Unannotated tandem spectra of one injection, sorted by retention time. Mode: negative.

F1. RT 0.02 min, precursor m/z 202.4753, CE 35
| m/z | rel. int. |
|---|---|
| 178.2906 | 100 |
| 146.2162 | 37 |
| 163.6290 | 29 |
| 91.7166 | 28 |
| 115.2727 | 28 |
| 99.7705 | 27 |
| 185.9325 | 27 |
| 147.9467 | 26 |
| 93.0937 | 25 |

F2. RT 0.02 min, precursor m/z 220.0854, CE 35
| m/z | rel. int. |
|---|---|
| 149.6307 | 100 |
| 149.6233 | 96 |
| 149.6371 | 69 |
| 149.6169 | 68 |
| 178.2916 | 41 |
| 149.6434 | 41 |
| 149.6107 | 40 |
| 62.8661 | 29 |
| 83.6294 | 26 |
| 178.3169 | 25 |
| 172.0866 | 24 |
| 178.7107 | 24 |
| 84.2270 | 23 |
| 114.5453 | 23 |
| 55.8144 | 22 |
| 111.4516 | 22 |
| 57.7303 | 22 |

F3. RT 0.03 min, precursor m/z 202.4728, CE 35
| m/z | rel. int. |
|---|---|
| 149.6256 | 100 |
| 178.2942 | 49 |
| 170.8739 | 24 |
| 67.4842 | 22 |
| 89.7117 | 21 |
| 80.5626 | 20 |
| 105.9434 | 20 |
| 53.9448 | 19 |

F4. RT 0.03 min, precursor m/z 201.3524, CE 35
| m/z | rel. int. |
|---|---|
| 99.9365 | 100 |
| 110.9695 | 100 |
| 127.9317 | 51 |
| 88.9876 | 43 |
| 130.9155 | 26 |
| 99.9254 | 25 |
| 148.1054 | 24 |

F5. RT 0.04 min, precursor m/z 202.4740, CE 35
| m/z | rel. int. |
|---|---|
| 99.9366 | 100 |
| 114.9485 | 64 |
| 127.9315 | 62 |
| 131.9265 | 25 |
| 157.9418 | 25 |
| 113.9526 | 24 |
| 111.0465 | 22 |

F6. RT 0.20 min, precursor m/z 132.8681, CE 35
| m/z | rel. int. |
|---|---|
| 132.8674 | 100 |
| 115.9202 | 12 |
| 100.9332 | 7 |
| 87.0084 | 4 |

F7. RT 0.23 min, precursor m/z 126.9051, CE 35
| m/z | rel. int. |
|---|---|
| 126.9046 | 100 |
| 83.0498 | 3 |
| 55.0187 | 3 |
| 80.9165 | 2 |
| 99.0084 | 2 |
| 77.9804 | 1 |
| 79.9536 | 1 |

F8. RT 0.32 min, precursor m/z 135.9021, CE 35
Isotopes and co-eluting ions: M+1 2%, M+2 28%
| m/z | rel. int. |
|---|---|
| 91.9118 | 100 |
| 108.0450 | 81 |
| 108.0393 | 60 |
| 89.0243 | 47 |
| 91.0583 | 41 |
| 65.0143 | 35 |

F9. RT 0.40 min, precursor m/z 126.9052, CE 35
| m/z | rel. int. |
|---|---|
| 126.9044 | 100 |
| 83.0497 | 5 |
| 55.0186 | 3 |
| 84.0088 | 2 |
| 95.0808 | 2 |
| 75.9051 | 2 |
| 78.9508 | 2 |
| 83.0523 | 1 |

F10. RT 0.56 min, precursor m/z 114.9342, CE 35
| m/z | rel. int. |
|---|---|
| 97.9310 | 100 |
| 114.9337 | 91 |
| 71.0499 | 3 |
| 59.0136 | 3 |

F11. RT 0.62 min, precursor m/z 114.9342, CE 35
| m/z | rel. int. |
|---|---|
| 97.9309 | 100 |
| 114.9336 | 75 |
| 59.0134 | 2 |

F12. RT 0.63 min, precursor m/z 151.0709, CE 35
| m/z | rel. int. |
|---|---|
| 106.0771 | 100 |
| 88.0666 | 96 |
| 86.0509 | 38 |
| 151.0702 | 37 |
| 107.0497 | 5 |
| 109.0404 | 4 |
| 82.0295 | 4 |
| 88.9877 | 3 |
| 118.8998 | 3 |

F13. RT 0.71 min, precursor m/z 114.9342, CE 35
| m/z | rel. int. |
|---|---|
| 97.9309 | 100 |
| 114.9336 | 75 |
| 59.0135 | 3 |

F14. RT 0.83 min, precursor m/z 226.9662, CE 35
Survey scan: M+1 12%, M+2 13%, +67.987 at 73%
| m/z | rel. int. |
|---|---|
| 130.9833 | 100 |
| 158.9782 | 57 |
| 102.9884 | 32 |
| 86.9935 | 6 |
| 114.9883 | 4 |

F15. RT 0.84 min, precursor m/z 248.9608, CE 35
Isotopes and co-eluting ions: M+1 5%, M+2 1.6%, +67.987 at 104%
| m/z | rel. int. |
|---|---|
| 112.9852 | 100 |

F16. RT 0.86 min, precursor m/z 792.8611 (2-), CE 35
| m/z | rel. int. |
|---|---|
| 248.9599 | 100 |
| 384.9347 | 74 |
| 316.9474 | 68 |
| 452.9220 | 49 |
| 180.9728 | 36 |
| 520.9091 | 32 |
| 588.8965 | 15 |
| 656.8842 | 7 |
| 724.8712 | 6 |
| 792.8588 | 5 |
| 860.8457 | 3 |

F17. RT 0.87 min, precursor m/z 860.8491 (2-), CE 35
| m/z | rel. int. |
|---|---|
| 248.9599 | 100 |
| 316.9472 | 71 |
| 452.9220 | 46 |
| 384.9347 | 39 |
| 180.9727 | 34 |
| 520.9092 | 31 |
| 588.8966 | 18 |
| 656.8842 | 8 |
| 724.8712 | 6 |
| 792.8588 | 6 |
| 860.8462 | 5 |
| 928.8330 | 4 |
| 996.8197 | 2 |

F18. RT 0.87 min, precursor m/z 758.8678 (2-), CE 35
| m/z | rel. int. |
|---|---|
| 248.9597 | 100 |
| 316.9470 | 70 |
| 384.9343 | 38 |
| 180.9726 | 33 |
| 452.9216 | 30 |
| 520.9086 | 25 |
| 588.8958 | 24 |
| 656.8834 | 17 |
| 724.8704 | 12 |
| 792.8578 | 8 |
| 860.8445 | 4 |
| 249.9631 | 4 |
| 317.9504 | 3 |
| 178.2904 | 2 |
| 385.9378 | 2 |
| 453.9249 | 2 |

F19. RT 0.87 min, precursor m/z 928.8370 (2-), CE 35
| m/z | rel. int. |
|---|---|
| 248.9597 | 100 |
| 316.9470 | 70 |
| 520.9088 | 58 |
| 384.9344 | 53 |
| 452.9217 | 48 |
| 588.8960 | 37 |
| 180.9727 | 30 |
| 656.8835 | 16 |
| 724.8704 | 10 |
| 792.8579 | 9 |
| 860.8452 | 9 |
| 928.8319 | 8 |
| 996.8183 | 6 |
| 1064.8052 | 5 |
| 1132.7932 | 3 |
| 178.2949 | 2 |

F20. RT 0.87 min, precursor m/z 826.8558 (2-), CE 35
| m/z | rel. int. |
|---|---|
| 248.9598 | 100 |
| 316.9471 | 71 |
| 384.9345 | 39 |
| 180.9727 | 32 |
| 452.9218 | 29 |
| 520.9089 | 23 |
| 588.8962 | 21 |
| 656.8837 | 18 |
| 724.8708 | 15 |
| 792.8581 | 14 |
| 860.8453 | 10 |
| 928.8326 | 7 |
| 996.8193 | 3 |
| 249.9632 | 3 |
| 317.9504 | 2 |

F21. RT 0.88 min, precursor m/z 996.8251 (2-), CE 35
| m/z | rel. int. |
|---|---|
| 248.9599 | 100 |
| 316.9473 | 73 |
| 452.9221 | 43 |
| 588.8969 | 39 |
| 520.9094 | 39 |
| 384.9348 | 38 |
| 180.9727 | 29 |
| 656.8845 | 21 |
| 724.8721 | 11 |
| 792.8591 | 9 |
| 928.8341 | 9 |
| 860.8466 | 9 |
| 996.8204 | 9 |
| 1064.8082 | 8 |
| 1132.7950 | 7 |
| 1200.7832 | 5 |
| 1268.7701 | 3 |

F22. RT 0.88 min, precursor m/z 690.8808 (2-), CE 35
| m/z | rel. int. |
|---|---|
| 248.9598 | 100 |
| 316.9471 | 65 |
| 384.9344 | 39 |
| 180.9727 | 35 |
| 452.9217 | 30 |
| 520.9087 | 25 |
| 588.8959 | 19 |
| 656.8834 | 10 |
| 724.8704 | 5 |
| 249.9632 | 4 |
| 317.9506 | 3 |
| 792.8572 | 3 |
| 385.9380 | 2 |

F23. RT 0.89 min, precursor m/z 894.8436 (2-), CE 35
| m/z | rel. int. |
|---|---|
| 248.9599 | 100 |
| 316.9474 | 69 |
| 384.9348 | 41 |
| 180.9729 | 31 |
| 452.9221 | 31 |
| 520.9093 | 24 |
| 588.8967 | 19 |
| 792.8588 | 17 |
| 656.8845 | 16 |
| 860.8461 | 15 |
| 724.8717 | 15 |
| 928.8338 | 12 |
| 996.8198 | 9 |
| 1064.8074 | 5 |
| 1132.7943 | 3 |
| 249.9635 | 3 |
| 178.2968 | 2 |
| 317.9507 | 2 |

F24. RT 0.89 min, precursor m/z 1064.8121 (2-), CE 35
| m/z | rel. int. |
|---|---|
| 248.9599 | 100 |
| 316.9472 | 75 |
| 384.9347 | 43 |
| 520.9092 | 41 |
| 588.8967 | 37 |
| 452.9221 | 34 |
| 180.9728 | 28 |
| 656.8843 | 26 |
| 724.8715 | 17 |
| 1064.8076 | 12 |
| 1132.7947 | 11 |
| 792.8588 | 11 |
| 996.8201 | 11 |
| 860.8462 | 10 |
| 928.8333 | 9 |
| 1200.7823 | 9 |
| 1268.7704 | 6 |
| 1336.7565 | 4 |
| 1404.7450 | 2 |
| 317.9508 | 2 |

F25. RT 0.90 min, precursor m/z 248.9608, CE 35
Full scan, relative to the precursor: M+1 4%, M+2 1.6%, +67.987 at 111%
| m/z | rel. int. |
|---|---|
| 112.9851 | 100 |

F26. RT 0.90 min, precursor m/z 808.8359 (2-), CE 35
| m/z | rel. int. |
|---|---|
| 248.9598 | 100 |
| 316.9471 | 64 |
| 384.9345 | 52 |
| 452.9218 | 37 |
| 180.9727 | 34 |
| 520.9088 | 21 |
| 588.8961 | 8 |
| 468.8957 | 4 |
| 536.8828 | 3 |
| 400.9084 | 3 |
| 656.8838 | 3 |
| 604.8695 | 2 |

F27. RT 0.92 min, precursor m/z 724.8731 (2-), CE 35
| m/z | rel. int. |
|---|---|
| 248.9601 | 100 |
| 316.9476 | 77 |
| 384.9349 | 40 |
| 180.9730 | 39 |
| 452.9223 | 28 |
| 520.9094 | 12 |
| 588.8969 | 5 |
| 656.8844 | 3 |

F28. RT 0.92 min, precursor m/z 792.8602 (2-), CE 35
| m/z | rel. int. |
|---|---|
| 248.9599 | 100 |
| 316.9474 | 67 |
| 384.9347 | 61 |
| 452.9221 | 42 |
| 180.9728 | 29 |
| 520.9092 | 27 |
| 588.8965 | 13 |
| 656.8842 | 7 |
| 724.8714 | 6 |
| 792.8586 | 5 |
| 860.8457 | 3 |

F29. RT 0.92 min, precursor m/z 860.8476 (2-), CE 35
| m/z | rel. int. |
|---|---|
| 248.9598 | 100 |
| 316.9471 | 67 |
| 452.9218 | 41 |
| 384.9345 | 37 |
| 180.9727 | 34 |
| 520.9088 | 27 |
| 588.8961 | 15 |
| 656.8837 | 7 |
| 724.8707 | 6 |
| 792.8579 | 6 |
| 860.8448 | 4 |
| 928.8318 | 3 |
| 996.8187 | 2 |

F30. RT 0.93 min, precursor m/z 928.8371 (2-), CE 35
| m/z | rel. int. |
|---|---|
| 248.9599 | 100 |
| 316.9473 | 69 |
| 520.9090 | 48 |
| 384.9346 | 45 |
| 452.9220 | 38 |
| 588.8963 | 30 |
| 180.9729 | 28 |
| 656.8840 | 14 |
| 724.8711 | 7 |
| 860.8452 | 7 |
| 792.8584 | 6 |
| 178.2935 | 6 |
| 996.8179 | 4 |
| 928.8331 | 4 |
| 1064.8065 | 3 |

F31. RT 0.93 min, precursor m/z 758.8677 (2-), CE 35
| m/z | rel. int. |
|---|---|
| 248.9599 | 100 |
| 418.8481 | 89 |
| 334.8662 | 72 |
| 622.8080 | 68 |
| 316.9471 | 64 |
| 486.8352 | 58 |
| 402.8533 | 55 |
| 470.8406 | 44 |
| 538.8280 | 43 |
| 606.8152 | 40 |
| 180.9727 | 37 |
| 554.8208 | 37 |
| 384.9345 | 36 |
| 690.7966 | 32 |
| 350.8609 | 31 |
| 520.9089 | 29 |
| 452.9217 | 28 |
| 458.8405 | 26 |
| 588.8962 | 24 |
| 368.8714 | 21 |
| 526.8278 | 21 |
| 656.8837 | 17 |
| 644.7918 | 17 |
| 344.8950 | 15 |
| 712.7793 | 15 |
| 724.8708 | 13 |
| 594.8151 | 11 |
| 492.8010 | 10 |
| 178.2939 | 9 |
| 792.8584 | 9 |
| 266.8788 | 8 |
| 662.8022 | 8 |
| 412.8826 | 7 |
| 424.8145 | 5 |
| 628.7746 | 5 |
| 249.9634 | 4 |

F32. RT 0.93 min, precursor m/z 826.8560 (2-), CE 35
| m/z | rel. int. |
|---|---|
| 334.8664 | 100 |
| 402.8535 | 91 |
| 470.8408 | 85 |
| 606.8153 | 63 |
| 248.9600 | 60 |
| 418.8483 | 56 |
| 538.8284 | 47 |
| 316.9473 | 37 |
| 458.8407 | 36 |
| 486.8351 | 31 |
| 712.7792 | 29 |
| 344.8952 | 25 |
| 690.7928 | 24 |
| 526.8281 | 23 |
| 180.9730 | 20 |
| 622.8034 | 20 |
| 674.8031 | 20 |
| 554.8210 | 19 |
| 384.9348 | 18 |
| 350.8609 | 18 |
| 594.8152 | 17 |
| 576.8055 | 16 |
| 452.9221 | 14 |
| 508.8171 | 14 |
| 520.9089 | 14 |
| 644.7925 | 13 |
| 178.2963 | 13 |
| 412.8824 | 11 |
| 480.8697 | 10 |
| 588.8959 | 10 |
| 266.8790 | 9 |
| 780.7660 | 9 |
| 656.8842 | 9 |
| 492.8010 | 9 |
| 462.8094 | 7 |
| 792.8599 | 7 |

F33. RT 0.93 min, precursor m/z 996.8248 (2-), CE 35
| m/z | rel. int. |
|---|---|
| 248.9600 | 100 |
| 316.9471 | 63 |
| 588.8961 | 53 |
| 520.9089 | 44 |
| 452.9219 | 44 |
| 180.9730 | 34 |
| 384.9345 | 28 |
| 656.8836 | 23 |
| 724.7289 | 18 |
| 520.7672 | 18 |
| 792.7159 | 16 |
| 588.7546 | 14 |
| 452.7797 | 13 |
| 238.9314 | 13 |
| 462.8091 | 12 |
| 598.7834 | 12 |
| 656.7429 | 12 |
| 306.9183 | 11 |
| 384.7934 | 11 |
| 530.7960 | 10 |
| 724.8716 | 10 |
| 528.7986 | 9 |
| 394.8218 | 9 |
| 392.8251 | 8 |
| 460.8121 | 7 |
| 240.9286 | 7 |
| 538.8273 | 7 |
| 928.8312 | 7 |
| 606.8159 | 6 |
| 308.9159 | 5 |
| 734.7569 | 5 |
| 1074.6869 | 5 |
| 860.7019 | 5 |
| 1268.6244 | 5 |
| 666.7695 | 4 |
| 472.8403 | 4 |

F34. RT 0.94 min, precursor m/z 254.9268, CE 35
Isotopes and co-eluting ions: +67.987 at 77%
| m/z | rel. int. |
|---|---|
| 186.9386 | 100 |
| 78.9587 | 72 |
| 112.9853 | 7 |
| 102.9565 | 6 |

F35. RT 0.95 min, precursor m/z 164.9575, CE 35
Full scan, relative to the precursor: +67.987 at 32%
| m/z | rel. int. |
|---|---|
| 78.9587 | 100 |
| 96.9692 | 95 |
| 96.9218 | 2 |

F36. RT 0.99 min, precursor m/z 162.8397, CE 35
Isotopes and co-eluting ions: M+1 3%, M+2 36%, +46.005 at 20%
| m/z | rel. int. |
|---|---|
| 162.8388 | 100 |
| 94.9248 | 10 |
| 134.0469 | 3 |
| 118.9923 | 1 |
| 91.0187 | 1 |
| 107.0362 | 1 |
| 135.0502 | 1 |

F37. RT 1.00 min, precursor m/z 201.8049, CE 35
| m/z | rel. int. |
|---|---|
| 164.8354 | 100 |
| 201.8012 | 39 |
| 166.8324 | 32 |

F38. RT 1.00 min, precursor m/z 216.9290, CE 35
| m/z | rel. int. |
|---|---|
| 96.9693 | 100 |
| 78.9587 | 88 |
| 198.9175 | 7 |
| 181.0714 | 4 |
| 96.9219 | 3 |

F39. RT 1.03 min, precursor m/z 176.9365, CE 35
| m/z | rel. int. |
|---|---|
| 78.9587 | 100 |
| 158.9249 | 17 |
| 176.9354 | 10 |

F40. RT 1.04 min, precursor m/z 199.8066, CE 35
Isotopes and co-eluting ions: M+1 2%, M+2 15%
| m/z | rel. int. |
|---|---|
| 162.8387 | 100 |
| 164.8355 | 91 |
| 199.8044 | 54 |

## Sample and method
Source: Homo sapiens
Instrument: Thermo Orbitrap Fusion Lumos Tribrid
Preparation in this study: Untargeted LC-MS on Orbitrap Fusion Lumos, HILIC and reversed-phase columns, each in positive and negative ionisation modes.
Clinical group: leukemia
Method: reversed-phase negative mode
Material: pre-infusion CD19 CAR-T cells
Sample: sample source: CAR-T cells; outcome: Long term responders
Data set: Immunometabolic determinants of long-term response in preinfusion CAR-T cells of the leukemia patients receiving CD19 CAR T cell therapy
